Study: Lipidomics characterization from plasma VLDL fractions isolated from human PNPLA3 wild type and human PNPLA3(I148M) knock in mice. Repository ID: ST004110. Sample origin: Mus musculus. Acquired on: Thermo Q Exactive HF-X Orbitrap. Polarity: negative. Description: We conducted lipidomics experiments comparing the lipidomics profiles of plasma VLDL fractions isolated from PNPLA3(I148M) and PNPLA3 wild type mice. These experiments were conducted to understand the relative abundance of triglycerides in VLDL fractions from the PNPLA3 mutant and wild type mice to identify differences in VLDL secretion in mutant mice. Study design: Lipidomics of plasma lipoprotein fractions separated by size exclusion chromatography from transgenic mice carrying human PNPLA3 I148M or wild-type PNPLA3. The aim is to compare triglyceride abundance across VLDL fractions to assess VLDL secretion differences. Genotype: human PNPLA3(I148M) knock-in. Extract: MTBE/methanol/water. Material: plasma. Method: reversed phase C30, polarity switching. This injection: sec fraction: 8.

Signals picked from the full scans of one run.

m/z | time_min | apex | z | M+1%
301.5260 | 0.13 | 4.5e4 | - | -
486.9517 | 0.15 | 5.2e4 | - | -
622.8616 | 0.16 | 7.1e4 | - | -
304.9142 | 0.16 | 4.2e4 | - | -
212.9648 | 0.18 | 5.2e4 | - | -
550.9440 | 0.22 | 3.9e4 | - | -
326.9039 | 0.22 | 3.8e4 | - | -
331.9731 | 0.25 | 4.1e4 | - | -
272.0509 | 0.28 | 4.8e4 | - | -
224.9137 | 0.30 | 1.0e5 | - | -
208.0725 | 0.30 | 5.8e4 | - | -
325.1844 | 0.31 | 5.8e4 | - | -
212.9790 | 0.31 | 5.4e4 | - | -
207.9760 | 0.36 | 4.0e4 | - | -
249.0023 | 0.37 | 1.9e5 | - | -
249.9641 | 0.40 | 4.4e4 | - | -
247.9835 | 0.40 | 4.2e4 | - | -
248.9444 | 0.42 | 1.6e5 | - | -
346.8599 | 0.42 | 5.6e4 | - | -
552.9425 | 0.42 | 4.4e4 | - | -
215.8682 | 0.44 | 2.0e5 | - | -
352.8543 | 0.44 | 1.1e5 | - | -
536.9295 | 0.44 | 5.9e4 | - | -
265.0717 | 0.44 | 4.6e4 | - | -
235.9333 | 0.44 | 4.3e4 | - | -
568.8931 | 0.45 | 5.1e4 | - | -
204.9566 | 0.50 | 6.1e4 | - | -
229.9978 | 0.50 | 4.9e4 | - | -
222.8977 | 0.51 | 8.8e4 | - | -
500.9066 | 0.52 | 6.0e4 | - | -
371.8764 | 0.54 | 4.4e4 | - | -
247.1055 | 0.54 | 4.3e4 | - | -
249.0020 | 0.55 | 1.5e5 | - | -
205.8393 | 0.55 | 7.4e4 | - | -
844.9482 | 0.57 | 5.7e4 | - | -
235.9192 | 0.57 | 5.4e4 | - | -
224.9075 | 0.58 | 8.7e4 | - | -
339.9044 | 0.58 | 7.8e4 | - | -
229.0080 | 0.58 | 6.3e4 | - | -
281.0836 | 0.58 | 5.8e4 | - | -
229.0509 | 0.58 | 5.2e4 | - | -
239.0671 | 0.58 | 4.3e4 | - | -
514.9215 | 0.60 | 3.9e4 | - | -
622.8617 | 0.61 | 6.9e4 | - | -
466.9448 | 0.61 | 5.5e4 | - | -
248.7298 | 0.64 | 6.5e4 | - | -
538.9264 | 0.66 | 7.1e4 | - | -
384.9358 | 0.66 | 5.4e4 | - | -
212.9790 | 0.67 | 4.7e4 | - | -
248.8287 | 0.69 | 7.3e4 | - | -
227.0283 | 0.70 | 1.1e5 | - | -
209.9265 | 0.72 | 2.0e5 | - | -
250.9809 | 0.72 | 1.9e5 | - | -
424.8886 | 0.72 | 1.8e5 | - | -
261.1205 | 0.72 | 1.8e5 | - | -
275.1001 | 0.72 | 1.6e5 | - | -
226.9658 | 0.72 | 1.6e5 | - | -
304.9145 | 0.72 | 1.3e5 | - | -
200.9190 | 0.72 | 1.3e5 | - | -
227.9065 | 0.72 | 1.2e5 | - | -
392.8201 | 0.72 | 1.2e5 | - | -
285.9092 | 0.72 | 1.1e5 | - | -
272.0507 | 0.72 | 9.4e4 | - | -
203.0600 | 0.72 | 8.8e4 | - | -
202.9179 | 0.72 | 8.7e4 | - | -
239.9029 | 0.72 | 8.0e4 | - | -
242.1765 | 0.72 | 7.5e4 | - | -
294.1796 | 0.72 | 6.3e4 | - | -
201.0989 | 0.72 | 5.6e4 | - | -
343.9956 | 0.72 | 5.4e4 | - | -
326.9037 | 0.72 | 5.0e4 | - | -
378.9329 | 0.73 | 7.8e4 | - | -
618.8678 | 0.76 | 5.9e4 | - | -
335.8918 | 0.76 | 4.8e4 | - | -
346.9972 | 0.76 | 4.4e4 | - | -
248.9494 | 0.78 | 1.5e5 | - | -
514.9216 | 0.78 | 5.1e4 | - | -
456.8980 | 0.78 | 4.9e4 | - | -
249.0144 | 0.79 | 4.3e4 | - | -
552.9427 | 0.79 | 4.0e4 | - | -
446.9063 | 0.82 | 5.7e4 | - | -
248.7299 | 0.84 | 6.6e4 | - | -
212.9648 | 0.84 | 6.0e4 | - | -
265.0716 | 0.84 | 6.0e4 | - | -
250.1598 | 0.85 | 6.1e4 | - | -
550.8805 | 0.85 | 5.5e4 | - | -
249.2140 | 0.85 | 5.2e4 | - | -
224.8034 | 0.85 | 5.0e4 | - | -
297.9854 | 0.85 | 4.8e4 | - | -
458.8945 | 0.88 | 4.7e4 | - | -
349.8730 | 0.88 | 4.6e4 | - | -
303.9135 | 0.88 | 4.1e4 | - | -
380.9311 | 0.88 | 3.9e4 | - | -
608.8463 | 0.90 | 6.3e4 | - | -
568.8929 | 0.90 | 5.4e4 | - | -
337.9064 | 0.91 | 1.8e5 | - | -
249.1163 | 0.91 | 5.3e4 | - | -
244.0555 | 0.91 | 4.2e4 | - | -
253.0827 | 0.95 | 5.3e4 | - | -
224.9031 | 0.98 | 1.6e5 | - | -
249.0023 | 0.99 | 1.9e5 | - | -
217.8962 | 0.99 | 1.6e5 | - | -
268.8011 | 0.99 | 1.3e5 | - | -
223.8387 | 1.01 | 1.9e5 | - | -
296.8904 | 1.01 | 1.8e5 | - | -
269.8445 | 1.01 | 1.7e5 | - | -
228.9027 | 1.01 | 1.7e5 | - | -
248.9451 | 1.01 | 1.7e5 | - | -
212.9107 | 1.01 | 1.2e5 | - | -
224.8993 | 1.01 | 1.1e5 | - | -
278.8299 | 1.01 | 9.6e4 | - | -
262.9895 | 1.01 | 6.2e4 | - | -
249.1203 | 1.01 | 6.0e4 | - | -
349.9454 | 1.02 | 1.4e5 | - | -
351.9423 | 1.02 | 1.4e5 | - | -
384.9356 | 1.02 | 1.3e5 | - | -
298.8877 | 1.02 | 1.3e5 | - | -
240.9287 | 1.02 | 1.2e5 | - | -
235.9192 | 1.02 | 1.1e5 | - | -
363.9255 | 1.02 | 1.0e5 | - | -
301.5256 | 1.02 | 7.9e4 | - | -
222.8782 | 1.03 | 7.9e4 | - | -
496.8687 | 1.05 | 1.4e5 | - | -
474.9265 | 1.05 | 8.1e4 | - | -
364.8775 | 1.05 | 7.5e4 | - | -
472.9348 | 1.05 | 7.5e4 | - | -
526.8357 | 1.05 | 7.3e4 | - | -
458.8955 | 1.06 | 5.4e4 | - | -
241.1445 | 1.08 | 1.7e5 | - | -
460.9106 | 1.08 | 1.4e5 | - | -
251.0916 | 1.08 | 7.0e4 | - | -
466.9450 | 1.08 | 5.5e4 | - | -
246.9058 | 1.09 | 1.7e5 | - | -
249.1172 | 1.09 | 6.1e4 | - | -
229.0375 | 1.09 | 5.4e4 | - | -
244.9081 | 1.11 | 1.8e5 | - | -
458.9136 | 1.11 | 1.2e5 | - | -
544.8457 | 1.11 | 9.8e4 | - | -
490.8779 | 1.11 | 7.2e4 | - | -
532.8267 | 1.11 | 6.9e4 | - | -
512.8807 | 1.11 | 6.4e4 | - | -
456.9163 | 1.11 | 5.1e4 | - | -
522.9076 | 1.11 | 4.7e4 | - | -
510.8836 | 1.13 | 1.3e5 | - | -
528.8326 | 1.13 | 1.2e5 | - | -
530.8296 | 1.14 | 9.3e4 | - | -
284.1141 | 1.14 | 8.2e4 | - | -
462.9078 | 1.14 | 7.4e4 | - | -
227.0712 | 1.14 | 7.3e4 | - | -
472.9109 | 1.14 | 4.6e4 | - | -
227.0928 | 1.14 | 4.2e4 | - | -
494.8715 | 1.16 | 1.7e5 | - | -
492.8747 | 1.16 | 1.2e5 | - | -
500.9065 | 1.17 | 6.9e4 | - | -
343.9953 | 1.17 | 6.2e4 | - | -
269.1401 | 1.17 | 6.1e4 | - | -
442.8949 | 1.17 | 5.8e4 | - | -
456.8981 | 1.17 | 5.6e4 | - | -
307.8980 | 1.17 | 5.3e4 | - | -
253.0825 | 1.17 | 5.2e4 | - | -
844.9481 | 1.17 | 5.1e4 | - | -
492.8565 | 1.17 | 4.9e4 | - | -
247.7950 | 1.17 | 4.6e4 | - | -
542.8492 | 1.19 | 1.1e5 | - | -
305.1189 | 1.19 | 8.9e4 | - | -
550.9451 | 1.19 | 5.5e4 | - | -
285.8534 | 1.19 | 5.1e4 | - | -
514.9219 | 1.20 | 6.2e4 | - | -
228.1602 | 1.20 | 6.1e4 | - | -
346.8599 | 1.20 | 5.7e4 | - | -
257.1402 | 1.20 | 4.9e4 | - | -
301.8633 | 1.20 | 4.8e4 | - | -
343.0869 | 1.20 | 4.3e4 | - | -
271.1552 | 1.22 | 6.3e4 | - | -
238.0724 | 1.22 | 6.1e4 | - | -
208.0492 | 1.22 | 5.8e4 | - | -
248.9493 | 1.23 | 1.6e5 | - | -
221.0820 | 1.25 | 5.3e4 | - | -
261.1348 | 1.25 | 4.4e4 | - | -
213.0556 | 1.26 | 1.4e5 | - | -
229.1440 | 1.28 | 5.3e4 | - | -
249.0048 | 1.29 | 1.9e5 | - | -
253.1448 | 1.29 | 1.5e5 | - | -
295.1555 | 1.29 | 1.1e5 | - | -
209.1543 | 1.29 | 8.2e4 | - | -
322.9710 | 1.29 | 7.7e4 | - | -
409.1087 | 1.29 | 7.1e4 | - | -
201.1130 | 1.31 | 1.6e5 | - | -
224.8033 | 1.31 | 8.1e4 | - | -
622.8619 | 1.31 | 7.7e4 | - | -
343.9953 | 1.31 | 4.9e4 | - | -
281.0837 | 1.34 | 1.1e5 | - | -
248.9447 | 1.35 | 1.6e5 | - | -
263.9855 | 1.35 | 4.5e4 | - | -
297.9853 | 1.35 | 4.1e4 | - | -
225.8970 | 1.37 | 1.9e5 | - | -
277.8217 | 1.37 | 9.8e4 | - | -
348.8826 | 1.37 | 5.5e4 | - | -
239.0672 | 1.37 | 5.4e4 | - | -
223.7980 | 1.38 | 1.4e5 | - | -
